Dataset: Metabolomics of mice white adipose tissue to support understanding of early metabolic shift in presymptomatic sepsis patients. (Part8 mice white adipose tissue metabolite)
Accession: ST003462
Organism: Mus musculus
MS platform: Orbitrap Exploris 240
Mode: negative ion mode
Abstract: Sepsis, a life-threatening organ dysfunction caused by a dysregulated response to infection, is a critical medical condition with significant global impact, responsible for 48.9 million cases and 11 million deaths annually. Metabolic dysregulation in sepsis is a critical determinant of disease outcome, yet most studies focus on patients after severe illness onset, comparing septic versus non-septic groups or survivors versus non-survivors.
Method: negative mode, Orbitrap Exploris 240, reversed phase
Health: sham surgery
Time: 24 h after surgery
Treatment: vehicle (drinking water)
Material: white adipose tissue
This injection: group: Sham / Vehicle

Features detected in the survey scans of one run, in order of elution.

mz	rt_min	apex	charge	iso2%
312.836	9.94	5.0e4	-	-
410.812	9.94	4.1e4	-	-
330.899	9.94	3.9e4	-	-
402.867	9.95	4.1e4	-	-
186.934	9.95	3.9e4	-	-
102.933	9.97	7.7e4	-	-
612.331	9.97	5.1e4	-	-
302.874	9.97	3.9e4	-	-
319.890	9.97	3.8e4	-	-
219.950	9.98	8.1e4	-	-
511.828	9.98	5.9e4	-	-
596.011	9.99	2.3e5	1	62
233.890	10.00	3.6e4	-	-
496.790	10.01	4.3e4	-	-
690.749	10.01	3.8e4	-	-
147.942	10.01	3.7e4	-	-
123.902	10.03	2.5e5	-	-
588.331	10.03	2.0e5	1	-
564.331	10.04	1.7e5	1	-
407.187	10.04	1.5e5	1	-
485.131	10.04	7.1e4	-	-
475.175	10.04	4.8e4	-	-
424.178	10.04	4.6e4	-	-
621.106	10.04	4.3e4	-	-
403.849	10.04	3.8e4	-	-
219.951	10.05	9.5e4	-	-
341.076	10.05	7.2e4	-	-
553.118	10.05	4.9e4	-	-
380.070	10.05	4.4e4	-	-
372.901	10.05	4.0e4	-	-
518.832	10.05	3.7e4	-	-
370.041	10.05	3.6e4	-	-
390.098	10.06	7.3e4	-	-
474.192	10.06	4.1e4	-	-
673.743	10.07	4.0e4	-	-
538.801	10.10	4.3e4	-	-
306.908	10.10	3.5e4	-	-
225.799	10.11	4.3e4	-	-
104.929	10.11	4.3e4	-	-
550.800	10.11	3.8e4	-	-
312.172	10.12	5.4e4	-	-
132.923	10.12	4.5e4	-	-
309.174	10.12	4.2e4	-	-
218.952	10.12	3.7e4	-	-
748.724	10.12	3.6e4	-	-
141.936	10.13	3.7e4	-	-
463.890	10.13	3.6e4	-	-
102.934	10.14	7.9e4	-	-
299.825	10.14	3.6e4	-	-
309.857	10.15	5.5e4	-	-
293.179	10.15	3.7e4	-	-
200.859	10.19	1.0e5	-	-
165.844	10.19	4.6e4	-	-
259.872	10.19	4.6e4	-	-
201.867	10.19	4.6e4	-	-
654.806	10.21	5.4e4	-	-
778.711	10.21	3.8e4	-	-
544.819	10.22	4.5e4	-	-
102.934	10.24	9.3e4	-	-
204.018	10.25	5.6e4	-	-
564.331	10.25	5.0e4	-	-
223.901	10.26	1.2e5	-	-
219.951	10.26	1.0e5	-	-
403.849	10.26	3.8e4	-	-
174.926	10.27	4.6e4	-	-
515.823	10.27	4.5e4	-	-
171.947	10.27	4.3e4	-	-
83.931	10.27	3.8e4	-	-
216.870	10.27	3.6e4	-	-
222.950	10.28	9.8e4	-	-
384.874	10.28	4.2e4	-	-
518.831	10.28	3.9e4	-	-
186.934	10.28	3.7e4	-	-
102.934	10.29	8.5e4	-	-
223.951	10.29	4.0e4	-	-
358.841	10.31	4.8e4	-	-
616.768	10.31	3.7e4	-	-
124.891	10.31	3.7e4	-	-
184.890	10.34	4.5e4	-	-
672.780	10.34	4.4e4	-	-
541.824	10.34	3.9e4	-	-
223.901	10.35	1.3e5	-	-
127.942	10.35	4.9e4	-	-
228.897	10.35	3.8e4	-	-
209.919	10.36	4.7e4	-	-
410.812	10.38	4.6e4	-	-
515.823	10.38	4.2e4	-	-
517.779	10.38	3.9e4	-	-
219.951	10.39	1.1e5	-	-
355.850	10.39	4.1e4	-	-
594.838	10.40	3.8e4	-	-
102.934	10.42	7.4e4	-	-
297.925	10.42	4.6e4	-	-
452.923	10.42	4.1e4	-	-
176.949	10.42	3.9e4	-	-
216.870	10.43	4.2e4	-	-
214.926	10.44	4.3e4	-	-
748.723	10.44	4.0e4	-	-
306.924	10.44	3.7e4	-	-
372.900	10.44	3.6e4	-	-
204.974	10.45	3.8e4	-	-
223.901	10.46	1.2e5	-	-
276.896	10.47	3.8e4	-	-
102.934	10.48	6.3e4	-	-
302.874	10.49	3.8e4	-	-
519.778	10.49	3.8e4	-	-
463.890	10.50	3.8e4	-	-
573.789	10.51	5.2e4	-	-
165.894	10.51	4.2e4	-	-
251.915	10.51	3.8e4	-	-
660.824	10.53	5.4e4	-	-
452.923	10.54	4.0e4	-	-
102.934	10.55	7.1e4	-	-
384.935	10.55	5.1e4	-	-
330.899	10.55	3.6e4	-	-
219.950	10.58	8.8e4	-	-
556.720	10.58	4.7e4	-	-
417.849	10.58	3.6e4	-	-
305.870	10.59	3.6e4	-	-
175.961	10.60	5.4e4	-	-
346.863	10.60	4.1e4	-	-
263.866	10.60	3.9e4	-	-
469.284	10.61	2.1e5	1	-
324.908	10.61	3.6e4	-	-
398.887	10.62	4.0e4	-	-
219.951	10.63	1.1e5	-	-
102.934	10.63	7.1e4	-	-
672.780	10.63	4.7e4	-	-
223.901	10.65	1.2e5	-	-
428.100	10.65	4.0e4	-	-
216.870	10.65	3.6e4	-	-
426.103	10.66	7.8e4	-	-
756.740	10.66	5.2e4	-	-
319.889	10.67	4.3e4	-	-
158.939	10.68	5.1e4	-	-
127.942	10.68	5.0e4	-	-
174.926	10.68	4.6e4	-	-
131.944	10.68	4.2e4	-	-
174.951	10.68	4.1e4	-	-
259.872	10.68	3.6e4	-	-
518.831	10.69	4.1e4	-	-
206.855	10.70	4.7e4	-	-
274.960	10.70	4.3e4	-	-
156.895	10.71	4.0e4	-	-
541.823	10.73	3.6e4	-	-
608.736	10.73	3.5e4	-	-
513.310	10.74	1.2e5	-	-
208.977	10.74	4.3e4	-	-
155.897	10.74	4.3e4	-	-
616.767	10.74	3.7e4	-	-
124.891	10.76	4.0e4	-	-
539.826	10.76	3.6e4	-	-
778.711	10.77	4.5e4	-	-
200.859	10.78	1.2e5	-	-
174.926	10.78	5.7e4	-	-
225.799	10.78	4.1e4	-	-
507.876	10.78	4.0e4	-	-
464.164	10.78	4.0e4	-	-
312.837	10.78	3.8e4	-	-
171.947	10.78	3.6e4	-	-
201.867	10.78	3.5e4	-	-
121.923	10.79	4.8e4	-	-
483.792	10.79	4.0e4	-	-
233.890	10.81	4.0e4	-	-
321.211	10.82	8.7e4	-	-
260.917	10.82	4.7e4	-	-
248.922	10.82	3.8e4	-	-
209.919	10.83	4.5e4	-	-
348.839	10.83	4.4e4	-	-
276.896	10.83	4.0e4	-	-
214.880	10.84	4.8e4	-	-
256.867	10.84	4.2e4	-	-
102.934	10.85	8.4e4	-	-
557.337	10.85	6.6e4	-	-
480.811	10.86	4.9e4	-	-
133.904	10.86	3.8e4	-	-
219.951	10.88	1.2e5	-	-
278.890	10.91	5.8e4	-	-
270.971	10.92	4.8e4	-	-
468.816	10.92	3.9e4	-	-
182.902	10.92	3.7e4	-	-
89.941	10.92	3.6e4	-	-
372.900	10.93	4.1e4	-	-
384.874	10.94	4.4e4	-	-
550.800	10.94	3.9e4	-	-
201.867	10.94	3.8e4	-	-
98.939	10.95	9.1e4	-	-
102.934	10.95	8.6e4	-	-
624.708	10.95	4.6e4	-	-
262.858	10.95	3.8e4	-	-
324.908	10.95	3.8e4	-	-
556.720	10.95	3.6e4	-	-
766.695	10.95	3.6e4	-	-
601.363	10.96	5.7e4	-	-
266.896	10.96	4.3e4	-	-
793.691	10.96	4.2e4	-	-
474.781	10.97	5.1e4	-	-
330.899	10.97	3.8e4	-	-
212.921	10.99	5.5e4	-	-
380.922	10.99	4.4e4	-	-
